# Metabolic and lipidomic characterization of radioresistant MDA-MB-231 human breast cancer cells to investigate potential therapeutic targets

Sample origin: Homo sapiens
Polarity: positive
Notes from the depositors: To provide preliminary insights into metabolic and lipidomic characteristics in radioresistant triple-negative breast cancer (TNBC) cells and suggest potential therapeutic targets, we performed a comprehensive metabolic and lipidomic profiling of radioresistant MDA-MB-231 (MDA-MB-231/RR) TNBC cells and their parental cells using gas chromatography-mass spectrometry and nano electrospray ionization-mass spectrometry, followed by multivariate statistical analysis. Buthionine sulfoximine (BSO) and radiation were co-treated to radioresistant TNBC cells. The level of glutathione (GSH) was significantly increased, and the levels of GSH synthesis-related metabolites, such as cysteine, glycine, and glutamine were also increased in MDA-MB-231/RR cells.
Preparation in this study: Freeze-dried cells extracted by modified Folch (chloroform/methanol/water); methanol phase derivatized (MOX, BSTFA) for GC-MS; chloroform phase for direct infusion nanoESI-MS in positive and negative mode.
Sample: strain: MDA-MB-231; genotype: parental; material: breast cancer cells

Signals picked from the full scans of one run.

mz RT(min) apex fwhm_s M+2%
1072.3 0.51 2.3e4 3 -
747.5 0.51 2.1e4 4 -
834.5 0.51 2.0e4 7 -
768.1 0.51 1.9e4 1 -
985.6 0.51 1.6e4 7 -
628.1 0.51 1.6e4 1 -
1036.3 0.51 1.9e4 6 -
1072.0 0.51 1.6e4 3 -
639.0 0.51 1.6e4 9 -
828.5 0.51 1.5e4 3 -
592.5 0.52 2.1e4 2 -
627.7 0.52 1.9e4 3 -
835.5 0.52 1.9e4 17 -
1029.8 0.52 1.6e4 1 -
582.9 0.52 1.6e4 9 -
813.2 0.52 1.5e4 1 -
1014.2 0.52 2.4e4 4 -
775.7 0.52 2.3e4 10 -
625.2 0.52 2.1e4 3 -
763.6 0.52 1.8e4 9 -
719.3 0.52 1.7e4 3 -
671.0 0.52 1.6e4 2 -
642.1 0.52 1.5e4 2 -
612.7 0.52 1.5e4 1 -
766.4 0.52 1.5e4 8 -
789.8 0.52 2.5e4 11 -
613.0 0.52 2.5e4 6 -
596.2 0.52 1.9e4 1 -
796.7 0.52 1.8e4 6 -
836.8 0.52 1.5e4 1 -
622.4 0.52 1.5e4 7 -
759.0 0.52 3.0e4 3 -
626.8 0.52 2.6e4 11 -
706.4 0.52 2.2e4 6 -
1007.5 0.52 1.8e4 4 -
598.9 0.52 1.5e4 3 -
721.4 0.52 2.3e4 9 -
768.6 0.52 2.2e4 4 -
622.8 0.52 1.9e4 6 -
593.3 0.52 1.8e4 3 -
680.0 0.52 1.8e4 1 -
986.2 0.52 1.7e4 5 -
576.6 0.53 2.6e4 1 -
1036.1 0.53 1.9e4 2 -
762.1 0.53 2.7e4 3 -
734.5 0.53 2.7e4 3 -
798.7 0.53 2.1e4 1 -
625.2 0.53 2.0e4 5 -
1168.4 0.53 1.6e4 3 -
578.1 0.53 2.8e4 8 -
611.6 0.53 2.4e4 5 -
608.1 0.53 2.1e4 1 -
590.8 0.53 1.9e4 7 -
795.3 0.53 1.9e4 4 -
844.0 0.53 1.6e4 2 -
769.5 0.53 1.6e4 2 -
657.0 0.53 1.5e4 2 -
824.7 0.53 1.5e4 1 -
1041.7 0.53 1.5e4 2 -
1042.3 0.53 1.5e4 6 -
686.9 0.53 1.5e4 7 -
1037.2 0.53 1.8e4 11 -
1020.3 0.53 1.7e4 2 -
641.4 0.53 1.6e4 7 -
625.7 0.54 2.0e4 3 -
777.2 0.54 1.5e4 3 -
598.5 0.54 1.5e4 3 -
590.4 0.54 1.5e4 2 -
593.0 0.54 2.9e4 6 -
562.6 0.54 2.1e4 2 -
782.6 0.54 2.6e4 1 -
577.0 0.54 2.2e4 6 -
817.1 0.54 1.8e4 1 -
790.7 0.54 1.8e4 6 -
775.8 0.54 1.7e4 4 -
830.6 0.54 1.6e4 4 -
812.3 0.54 1.6e4 4 -
778.4 0.54 1.6e4 1 -
735.6 0.54 1.6e4 2 -
585.1 0.54 2.2e4 6 -
793.3 0.54 1.8e4 3 -
752.6 0.54 1.6e4 1 -
762.4 0.55 2.9e4 11 -
531.9 0.55 2.3e4 4 -
772.7 0.55 2.0e4 5 -
1169.3 0.55 1.9e4 4 -
580.9 0.55 1.6e4 8 -
789.0 0.55 3.0e4 1 -
814.9 0.55 2.6e4 4 -
759.6 0.55 2.5e4 6 -
612.0 0.55 2.2e4 11 -
744.5 0.55 2.1e4 9 -
607.8 0.55 2.0e4 4 -
688.2 0.55 1.7e4 2 -
766.4 0.55 1.7e4 3 -
829.2 0.55 1.7e4 2 -
749.6 0.55 1.6e4 2 -
792.2 0.55 1.6e4 4 -
806.4 0.55 1.6e4 6 -
1055.5 0.55 1.5e4 6 -
703.0 0.55 1.5e4 1 -
1087.1 0.55 1.5e4 3 -
808.5 0.55 2.4e4 5 -
577.8 0.55 2.3e4 2 -
776.5 0.55 2.0e4 7 -
617.2 0.55 1.6e4 6 -
836.0 0.55 1.6e4 14 -
805.9 0.55 1.6e4 2 -
718.5 0.56 3.1e4 3 -
721.0 0.56 1.9e4 6 -
565.1 0.56 1.8e4 2 -
1128.5 0.56 1.6e4 1 -
593.0 0.56 2.8e4 2 -
748.5 0.56 2.2e4 5 -
821.4 0.56 2.1e4 3 -
508.7 0.56 2.0e4 3 -
576.0 0.56 1.9e4 9 -
591.6 0.56 1.8e4 2 -
1168.4 0.56 1.8e4 6 -
794.2 0.56 1.6e4 4 -
623.4 0.56 1.6e4 3 -
782.5 0.56 3.0e4 6 -
576.4 0.56 2.5e4 15 -
768.4 0.56 2.3e4 3 -
1013.9 0.56 2.0e4 1 -
1015.3 0.56 1.8e4 3 -
575.8 0.56 1.8e4 9 -
591.3 0.56 1.7e4 6 -
759.5 0.56 2.7e4 4 -
818.1 0.56 2.5e4 4 -
615.0 0.56 2.0e4 6 -
773.6 0.56 1.6e4 7 -
537.1 0.56 1.5e4 6 -
680.4 0.56 1.5e4 1 -
609.1 0.56 2.9e4 6 -
591.9 0.56 2.3e4 5 -
706.6 0.56 2.2e4 3 -
640.6 0.56 1.9e4 3 -
782.5 0.57 3.0e4 7 -
817.9 0.57 2.8e4 3 -
734.5 0.57 2.8e4 4 -
1035.6 0.57 2.4e4 3 -
704.4 0.57 2.2e4 3 -
616.9 0.57 1.8e4 3 -
590.7 0.57 1.8e4 6 -
792.7 0.57 1.7e4 1 -
794.4 0.57 1.6e4 9 -
784.6 0.57 3.0e4 10 -
810.7 0.57 2.4e4 6 -
628.9 0.57 1.8e4 7 -
597.8 0.57 1.8e4 5 -
773.6 0.57 1.6e4 4 -
807.3 0.57 1.6e4 3 -
842.6 0.57 1.5e4 5 -
1086.5 0.57 1.5e4 2 -
598.8 0.57 1.5e4 6 -
772.3 0.57 2.4e4 1 -
1039.1 0.57 1.6e4 5 -
585.9 0.57 1.6e4 3 -
943.7 0.57 1.5e4 1 -
896.8 0.57 1.5e4 5 -
816.7 0.57 2.8e4 8 -
606.9 0.57 2.0e4 6 -
796.4 0.57 1.8e4 6 -
943.9 0.57 1.8e4 9 -
564.1 0.57 1.8e4 10 -
563.6 0.57 1.7e4 2 -
1059.9 0.57 1.7e4 1 -
1043.7 0.57 1.6e4 7 -
1056.6 0.57 1.5e4 6 -
1009.7 0.57 2.8e4 6 -
814.3 0.57 2.0e4 10 -
586.1 0.57 1.7e4 4 -
795.3 0.57 1.6e4 5 -
642.7 0.57 1.5e4 5 -
812.5 0.58 2.5e4 7 -
585.0 0.58 2.1e4 11 -
811.4 0.58 1.9e4 2 -
774.2 0.58 1.9e4 6 -
809.0 0.58 1.7e4 2 -
1015.5 0.58 1.5e4 3 -
593.0 0.58 2.9e4 4 -
798.9 0.58 2.2e4 14 -
784.1 0.58 2.1e4 4 -
504.6 0.58 1.9e4 5 -
480.6 0.58 1.8e4 9 -
522.8 0.58 1.8e4 3 -
777.0 0.58 1.7e4 1 -
1169.5 0.58 1.6e4 5 -
811.8 0.58 1.5e4 5 -
610.4 0.58 3.1e4 5 -
563.3 0.58 3.1e4 1 -
785.6 0.58 2.9e4 4 -
790.2 0.58 1.9e4 5 -
1035.2 0.58 2.5e4 1 -
632.9 0.58 1.7e4 5 -
608.4 0.58 3.0e4 3 -
594.0 0.58 2.9e4 5 -
626.9 0.58 2.5e4 2 -
832.7 0.58 2.5e4 4 -
